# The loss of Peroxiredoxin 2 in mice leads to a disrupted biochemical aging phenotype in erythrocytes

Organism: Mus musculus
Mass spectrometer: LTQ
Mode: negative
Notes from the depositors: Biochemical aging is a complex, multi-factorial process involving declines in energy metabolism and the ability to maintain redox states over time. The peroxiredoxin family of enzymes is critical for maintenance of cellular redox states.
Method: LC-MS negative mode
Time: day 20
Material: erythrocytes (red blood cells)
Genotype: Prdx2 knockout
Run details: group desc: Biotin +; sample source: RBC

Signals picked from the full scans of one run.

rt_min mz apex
5.66 132.2 9.4e3
5.66 200.2 8.8e3
5.66 822.2 7.3e3
5.66 288.4 6.8e3
5.66 449.5 6.6e3
5.66 177.2 6.4e3
5.66 818.5 5.9e3
5.66 902.5 5.6e3
5.66 360.4 5.2e3
5.66 226.2 4.8e3
5.66 291.3 4.6e3
5.67 259.0 1.0e4
5.67 249.4 9.2e3
5.67 661.8 8.6e3
5.67 389.3 5.9e3
5.67 508.1 5.1e3
5.67 267.3 4.8e3
5.67 689.8 4.5e3
5.67 429.3 4.3e3
5.67 729.4 3.6e3
5.67 687.8 2.5e3
5.67 353.4 1.2e4
5.67 679.5 1.2e4
5.67 678.1 9.9e3
5.67 225.2 8.6e3
5.67 419.6 8.2e3
5.67 645.9 8.0e3
5.67 710.5 4.9e3
5.67 724.2 4.8e3
5.67 880.4 4.4e3
5.67 413.3 4.1e3
5.67 816.3 3.9e3
5.68 448.5 7.9e3
5.68 882.7 7.4e3
5.68 232.2 6.1e3
5.68 669.6 5.3e3
5.68 556.1 5.2e3
5.68 388.7 5.1e3
5.68 287.4 4.6e3
5.68 195.1 4.4e3
5.68 217.1 3.8e3
5.68 262.2 3.8e3
5.68 376.2 2.7e3
5.68 426.3 2.3e3
5.69 325.0 1.1e4
5.69 349.4 1.0e4
5.69 693.4 8.1e3
5.69 204.3 3.4e3
5.69 441.5 1.3e4
5.69 527.4 8.6e3
5.69 457.5 5.0e3
5.69 864.3 4.9e3
5.69 383.4 3.9e3
5.69 714.6 3.6e3
5.69 610.4 3.5e3
5.69 696.2 2.8e3
5.70 369.3 7.5e3
5.70 242.4 7.3e3
5.70 394.7 6.5e3
5.70 148.2 5.8e3
5.70 592.7 5.1e3
5.70 128.2 4.9e3
5.70 842.3 4.8e3
5.70 462.3 4.8e3
5.70 292.4 4.4e3
5.70 494.8 4.1e3
5.70 484.3 3.9e3
5.70 263.2 3.4e3
5.70 178.2 3.1e3
5.70 544.6 3.1e3
5.70 142.2 2.7e3
5.71 888.2 8.5e3
5.71 596.2 6.4e3
5.71 512.3 5.3e3
5.71 855.7 5.0e3
5.71 609.5 4.4e3
5.71 854.4 4.4e3
5.71 564.5 4.0e3
5.71 275.0 3.9e3
5.71 513.5 3.9e3
5.71 465.5 3.8e3
5.71 700.6 3.2e3
5.71 431.6 2.7e3
5.71 398.7 9.9e3
5.71 341.4 8.2e3
5.71 665.9 7.3e3
5.71 482.6 6.4e3
5.71 669.3 5.3e3
5.71 849.4 4.5e3
5.71 503.5 3.5e3
5.71 620.0 3.2e3
5.71 387.2 3.0e3
5.71 825.9 3.0e3
5.71 674.6 2.4e3
5.72 150.2 1.2e4
5.72 402.3 1.1e4
5.72 144.3 1.1e4
5.72 455.3 1.0e4
5.72 844.3 9.6e3
5.72 243.2 8.6e3
5.72 644.7 8.4e3
5.72 661.3 8.4e3
5.72 212.2 7.7e3
5.72 396.6 7.7e3
5.72 178.5 6.7e3
5.72 352.4 6.6e3
5.72 690.3 6.6e3
5.72 424.4 6.0e3
5.72 223.1 5.3e3
5.72 202.3 4.2e3
5.72 655.7 3.9e3
5.72 247.2 3.8e3
5.72 625.0 3.8e3
5.72 534.6 3.8e3
5.72 307.3 3.5e3
5.72 779.7 3.3e3
5.72 427.2 3.1e3
5.72 384.4 3.1e3
5.73 676.5 7.3e3
5.73 857.3 6.8e3
5.73 778.3 6.7e3
5.73 709.2 6.5e3
5.73 234.3 5.1e3
5.73 571.1 4.2e3
5.73 642.0 3.2e3
5.73 472.5 2.9e3
5.73 692.5 1.1e4
5.73 653.7 6.3e3
5.73 397.6 5.5e3
5.73 251.3 5.4e3
5.73 502.3 5.1e3
5.73 840.4 4.4e3
5.73 684.4 3.1e3
5.73 273.4 2.7e3
5.74 271.3 9.0e3
5.74 667.5 8.2e3
5.74 555.7 6.2e3
5.74 504.5 3.4e3
5.74 545.4 2.5e3
5.74 590.6 2.4e3
5.74 266.3 2.3e3
5.75 373.5 1.1e4
5.75 651.7 8.2e3
5.75 691.5 7.7e3
5.75 314.3 6.4e3
5.75 731.4 5.4e3
5.75 116.2 4.7e3
5.75 156.2 4.7e3
5.75 400.1 4.2e3
5.75 196.2 4.0e3
5.75 694.9 4.0e3
5.75 484.6 3.9e3
5.75 210.2 3.7e3
5.75 264.3 3.5e3
5.75 702.7 3.5e3
5.75 467.6 3.0e3
5.75 681.6 2.7e3
5.75 489.3 2.4e3
5.75 158.3 1.3e4
5.75 627.3 1.2e4
5.75 872.3 1.0e4
5.75 804.4 7.4e3
5.75 690.8 6.6e3
5.75 522.6 5.8e3
5.75 498.1 4.6e3
5.75 562.5 4.4e3
5.75 272.4 4.2e3
5.75 362.3 4.0e3
5.75 140.4 3.4e3
5.75 688.2 3.4e3
5.75 413.5 2.8e3
5.76 375.2 9.9e3
5.76 436.3 8.1e3
5.76 751.4 7.6e3
5.76 602.6 7.3e3
5.76 527.8 7.0e3
5.76 511.7 6.1e3
5.76 235.4 5.7e3
5.76 705.0 4.5e3
5.76 701.5 3.6e3
5.76 426.5 3.6e3
5.76 670.2 3.1e3
5.77 452.3 1.1e4
5.77 863.2 1.0e4
5.77 594.6 8.5e3
5.77 595.5 8.1e3
5.77 895.2 6.4e3
5.77 882.2 4.8e3
5.77 258.4 4.6e3
5.77 342.4 4.5e3
5.77 618.4 4.4e3
5.77 904.3 2.3e3
5.77 236.2 1.2e4
5.77 398.3 9.7e3
5.77 399.2 8.1e3
5.77 358.1 5.4e3
5.77 811.2 5.0e3
5.77 841.8 4.5e3
5.77 746.7 4.3e3
5.77 260.1 3.3e3
5.77 770.5 3.0e3
5.78 845.1 7.7e3
5.78 775.5 6.1e3
5.78 768.4 5.2e3
5.78 422.3 4.0e3
5.78 849.1 4.0e3
5.78 716.7 3.8e3
5.78 305.3 3.4e3
5.78 382.3 2.3e3
5.78 606.7 2.0e3
5.79 877.8 9.8e3
5.79 856.4 7.2e3
5.79 132.3 6.7e3
5.79 323.3 5.1e3
5.79 467.3 4.9e3
5.79 237.3 4.7e3
5.79 747.6 3.9e3
5.79 752.4 3.0e3
5.79 606.4 2.0e3
5.79 507.3 1.0e4
5.79 444.3 8.8e3
5.79 396.3 5.4e3
5.79 749.3 4.9e3
5.79 824.4 4.2e3
5.79 894.4 4.0e3
5.79 853.5 3.4e3
5.79 596.8 3.3e3
5.79 553.3 3.3e3
5.79 706.8 2.8e3
5.80 773.6 1.2e4
5.80 464.9 7.9e3
5.80 556.1 7.8e3
5.80 797.3 7.1e3
5.80 195.2 7.0e3
5.80 764.1 5.8e3
5.80 326.5 5.4e3
5.80 510.1 4.6e3
5.80 588.3 3.2e3
5.80 240.5 2.3e3
5.81 497.2 7.6e3
5.81 888.4 7.3e3
5.81 354.6 6.7e3
5.81 655.9 5.8e3
5.81 194.4 4.0e3
5.81 826.5 2.9e3
5.81 508.0 2.0e3
5.81 678.5 1.2e4
5.81 558.9 1.1e4
5.81 496.3 6.9e3
5.81 830.0 6.9e3
5.81 696.8 6.2e3
5.81 764.8 4.4e3
5.81 905.8 4.3e3
5.81 450.5 4.1e3
5.81 363.3 4.0e3
5.81 617.7 3.9e3
5.81 415.2 3.5e3
5.81 865.3 3.4e3
5.81 361.4 3.2e3
5.81 287.3 3.0e3
5.81 384.4 2.9e3
5.81 376.5 2.4e3
5.81 414.4 2.4e3
5.82 233.2 1.2e4
5.82 398.7 8.6e3
5.82 557.7 5.1e3
5.82 338.6 4.4e3
5.82 803.2 4.3e3
5.82 911.0 2.7e3
5.82 435.4 2.7e3
5.82 226.1 2.7e3
5.83 796.3 1.2e4
5.83 816.0 7.3e3
5.83 732.5 7.0e3
5.83 721.5 5.6e3
5.83 655.4 5.2e3
5.83 383.4 3.8e3
5.83 684.3 3.6e3
5.83 427.0 3.0e3
5.83 493.5 2.9e3
5.83 687.4 2.7e3
5.84 877.5 1.1e4
5.84 228.3 1.0e4
5.84 778.3 8.5e3
5.84 396.9 7.9e3
5.84 393.2 6.1e3
5.84 505.3 5.1e3
5.84 724.3 4.9e3
5.84 352.4 4.7e3
5.84 463.6 4.4e3
5.84 615.9 4.3e3
5.84 401.6 3.7e3
5.84 537.4 3.6e3
5.84 370.3 3.2e3
5.84 432.4 2.4e3
5.84 594.0 1.1e4
5.84 420.6 1.1e4
5.84 677.8 8.1e3
5.84 822.0 8.0e3
5.84 786.5 6.9e3
5.84 709.2 6.1e3
5.84 302.6 5.1e3
5.84 768.2 4.6e3
5.84 462.8 4.3e3
5.84 680.5 4.0e3
5.84 428.7 3.5e3
5.84 590.6 3.3e3
5.84 535.7 3.2e3
5.84 616.6 2.4e3
5.84 898.1 2.3e3
5.84 337.4 2.2e3
5.85 570.2 6.6e3
5.85 733.2 5.0e3
5.85 466.1 4.2e3
5.85 803.6 4.0e3
5.85 706.0 3.8e3
5.85 698.6 3.6e3
5.85 266.5 3.0e3
5.85 623.9 3.0e3
5.85 707.1 2.9e3
5.85 736.7 2.6e3
5.85 728.7 2.6e3
5.86 464.1 6.0e3
5.86 400.6 5.5e3
5.86 412.7 5.5e3
5.86 441.3 5.2e3
5.86 676.0 4.5e3
5.86 640.7 3.6e3
5.86 340.3 3.5e3
5.86 895.1 3.3e3
5.86 202.2 2.5e3
5.86 407.2 1.0e4
5.86 692.6 8.0e3
5.86 787.5 6.2e3
5.86 296.5 5.4e3
5.86 594.7 5.2e3
5.86 623.3 5.0e3
5.86 354.1 3.7e3
5.86 770.5 3.3e3
5.86 628.4 2.1e3
5.86 550.8 1.6e3
5.87 688.2 6.0e3
5.87 891.5 5.4e3
5.87 818.7 5.4e3
5.87 883.4 5.4e3
5.87 521.6 4.9e3
5.87 370.7 4.6e3
5.87 711.5 4.3e3
5.87 426.6 4.0e3
5.87 823.3 3.7e3
5.87 765.3 3.7e3
5.87 376.3 3.5e3
5.87 305.2 3.3e3
5.87 523.9 3.1e3
5.88 664.7 7.9e3
5.88 677.0 7.2e3
5.88 437.5 5.2e3
5.88 593.1 4.9e3
5.88 908.1 4.6e3
5.88 777.8 4.1e3
5.88 440.4 3.5e3
5.88 194.1 3.4e3
5.88 611.4 2.6e3
5.88 336.5 2.3e3
5.89 638.0 1.3e4
5.89 792.6 7.8e3
5.89 690.0 7.4e3
5.89 348.5 5.8e3
5.89 170.2 4.5e3
5.89 380.3 4.0e3
5.89 911.6 3.4e3
5.89 292.2 2.9e3
5.89 685.1 2.8e3
5.89 690.9 8.6e3
5.89 524.3 8.2e3
5.89 556.5 7.2e3
5.89 658.8 6.2e3
5.89 410.5 5.9e3
5.89 413.1 4.8e3
5.89 679.9 4.6e3
5.89 541.4 4.0e3
5.89 497.3 3.7e3
5.89 582.5 3.1e3
5.90 618.6 1.1e4
5.90 669.4 9.2e3
5.90 408.9 8.0e3
5.90 722.8 8.0e3
5.90 418.5 8.0e3
5.90 481.3 6.5e3
5.90 197.2 6.4e3
5.90 212.3 6.0e3
5.90 342.4 5.3e3
5.90 708.5 4.7e3
5.90 695.8 4.3e3
5.90 378.4 3.0e3
5.90 390.6 2.9e3
5.90 841.4 2.4e3
5.90 905.7 2.4e3
5.91 731.5 8.4e3
5.91 476.5 8.1e3
